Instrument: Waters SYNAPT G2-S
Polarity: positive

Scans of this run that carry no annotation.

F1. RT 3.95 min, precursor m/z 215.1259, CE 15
m/z (Th) | 105.071 | 113.114 | 115.057 | 120.956 | 120.975 | 134.893 | 144.080 | 146.978 | 155.974 | 201.048
I | 66 | 76 | 100 | 71 | 85 | 44 | 63 | 90 | 41 | 56

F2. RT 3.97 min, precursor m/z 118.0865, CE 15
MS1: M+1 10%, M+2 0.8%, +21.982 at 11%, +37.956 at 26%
m/z (Th) | 106.139 | 110.212 | 111.491 | 118.087
I | 19 | 13 | 26 | 100

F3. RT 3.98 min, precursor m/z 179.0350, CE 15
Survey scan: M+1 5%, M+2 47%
m/z (Th) | 103.956 | 104.061 | 105.955 | 116.886 | 119.977 | 120.951 | 120.982 | 122.979 | 122.983 | 123.029 | 123.981 | 124.043 | 126.944 | 133.053 | 136.971 | 138.967 | 138.993 | 139.867
I | 28 | 7 | 7 | 6 | 13 | 15 | 100 | 32 | 12 | 7 | 15 | 8 | 9 | 7 | 11 | 10 | 11 | 13

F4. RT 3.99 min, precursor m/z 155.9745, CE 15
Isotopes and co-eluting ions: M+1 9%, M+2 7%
m/z (Th) | 114.947 | 127.055 | 139.034
I | 97 | 78 | 100

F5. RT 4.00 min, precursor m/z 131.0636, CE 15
m/z (Th) | 103.055 | 131.064
I | 41 | 100

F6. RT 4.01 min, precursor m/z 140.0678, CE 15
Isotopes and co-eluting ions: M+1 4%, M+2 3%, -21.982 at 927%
m/z (Th) | 113.070
I | 100

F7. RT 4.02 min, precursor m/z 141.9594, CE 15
m/z (Th) | 102.993 | 102.998 | 103.140 | 118.981 | 123.092 | 123.942 | 125.996 | 128.049 | 129.896 | 132.955 | 135.168
I | 20 | 71 | 100 | 44 | 52 | 28 | 33 | 40 | 17 | 49 | 43

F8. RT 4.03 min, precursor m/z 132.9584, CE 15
m/z (Th) | 103.357 | 128.583
I | 100 | 31

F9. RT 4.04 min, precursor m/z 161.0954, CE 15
m/z (Th) | 102.975 | 120.095 | 120.979 | 131.827 | 142.125
I | 92 | 100 | 44 | 41 | 89

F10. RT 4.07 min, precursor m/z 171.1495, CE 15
m/z (Th) | 105.070 | 112.950 | 113.950 | 114.946 | 114.951 | 115.873 | 118.079 | 124.991 | 132.956 | 155.000 | 155.975 | 159.808 | 160.055
I | 80 | 100 | 63 | 68 | 50 | 41 | 69 | 30 | 69 | 59 | 30 | 30 | 52

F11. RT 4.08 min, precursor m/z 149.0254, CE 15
m/z (Th) | 115.003 | 133.054 | 134.008 | 149.029
I | 89 | 48 | 35 | 100

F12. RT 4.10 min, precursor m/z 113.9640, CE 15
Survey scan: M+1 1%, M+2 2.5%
m/z (Th) | 101.649 | 103.802 | 105.542 | 111.926 | 112.172
I | 73 | 51 | 59 | 65 | 100

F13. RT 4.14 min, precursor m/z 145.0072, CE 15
m/z (Th) | 103.000 | 130.069 | 130.222 | 131.062
I | 39 | 48 | 100 | 49

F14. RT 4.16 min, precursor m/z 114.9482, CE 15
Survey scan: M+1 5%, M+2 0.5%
m/z (Th) | 100.709 | 100.796 | 102.284 | 102.719 | 105.417 | 106.296 | 113.103
I | 67 | 45 | 35 | 31 | 100 | 38 | 45

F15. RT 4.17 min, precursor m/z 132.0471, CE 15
m/z (Th) | 101.013 | 105.067 | 109.271 | 132.047
I | 100 | 88 | 78 | 78

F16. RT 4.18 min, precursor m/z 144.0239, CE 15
m/z (Th) | 100.957 | 122.989
I | 100 | 55

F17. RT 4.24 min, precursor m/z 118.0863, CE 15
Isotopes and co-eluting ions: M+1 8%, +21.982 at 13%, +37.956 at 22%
m/z (Th) | 103.160 | 108.957 | 114.039 | 118.086
I | 9 | 8 | 6 | 100

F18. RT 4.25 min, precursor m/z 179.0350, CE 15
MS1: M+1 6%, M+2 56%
m/z (Th) | 103.949 | 103.954 | 103.959 | 105.953 | 105.958 | 120.982 | 122.979 | 129.073 | 133.016 | 138.990 | 138.996 | 141.958 | 156.973 | 163.055 | 163.146
I | 11 | 15 | 47 | 12 | 26 | 100 | 42 | 19 | 13 | 10 | 33 | 15 | 19 | 15 | 9

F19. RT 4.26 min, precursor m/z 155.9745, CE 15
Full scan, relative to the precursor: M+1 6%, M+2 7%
m/z (Th) | 114.948 | 116.948 | 141.047
I | 100 | 29 | 35

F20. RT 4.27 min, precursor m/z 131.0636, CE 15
m/z (Th) | 115.053 | 131.060 | 131.063
I | 69 | 28 | 100

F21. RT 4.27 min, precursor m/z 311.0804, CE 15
m/z (Th) | 153.091 | 153.103 | 180.868 | 187.146 | 190.897 | 192.880 | 206.829 | 210.876 | 232.088 | 232.884 | 234.939 | 237.944 | 254.967 | 264.932 | 284.203 | 285.088 | 286.089 | 296.104
I | 100 | 40 | 32 | 58 | 65 | 30 | 68 | 33 | 65 | 35 | 33 | 48 | 32 | 35 | 35 | 35 | 63 | 50

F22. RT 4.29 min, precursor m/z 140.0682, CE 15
m/z (Th) | 102.996 | 106.121 | 113.107 | 116.121 | 120.981 | 122.983 | 130.975
I | 59 | 27 | 100 | 56 | 39 | 36 | 21

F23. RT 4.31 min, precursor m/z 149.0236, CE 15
m/z (Th) | 131.062 | 133.077 | 149.023
I | 72 | 47 | 100

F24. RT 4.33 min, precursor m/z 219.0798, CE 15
m/z (Th) | 120.955 | 135.924 | 137.096 | 141.008 | 147.099 | 162.038 | 168.920 | 176.123 | 204.079
I | 100 | 33 | 33 | 67 | 27 | 61 | 80 | 43 | 86

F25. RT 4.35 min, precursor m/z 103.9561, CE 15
m/z (Th) | 101.984
I | 100

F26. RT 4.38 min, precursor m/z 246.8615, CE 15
m/z (Th) | 116.909 | 120.975 | 133.917 | 134.993 | 142.887 | 144.917 | 153.032 | 167.916 | 167.972 | 172.907 | 173.014 | 187.143 | 188.907 | 192.108 | 192.858 | 206.955 | 211.059 | 229.144
I | 18 | 19 | 22 | 18 | 22 | 98 | 41 | 26 | 33 | 100 | 25 | 31 | 73 | 22 | 26 | 51 | 32 | 25

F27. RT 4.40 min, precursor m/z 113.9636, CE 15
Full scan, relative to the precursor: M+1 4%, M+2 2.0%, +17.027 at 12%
m/z (Th) | 106.946 | 111.505
I | 100 | 25

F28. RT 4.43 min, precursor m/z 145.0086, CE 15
m/z (Th) | 104.009 | 117.058 | 119.086 | 121.078 | 133.066
I | 26 | 63 | 100 | 43 | 48

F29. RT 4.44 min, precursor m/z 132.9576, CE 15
m/z (Th) | 101.682
I | 100

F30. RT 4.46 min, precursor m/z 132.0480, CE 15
m/z (Th) | 101.718 | 102.381 | 102.659 | 103.882 | 105.830 | 108.606 | 111.336 | 115.540 | 130.512
I | 51 | 50 | 64 | 19 | 44 | 100 | 19 | 19 | 68
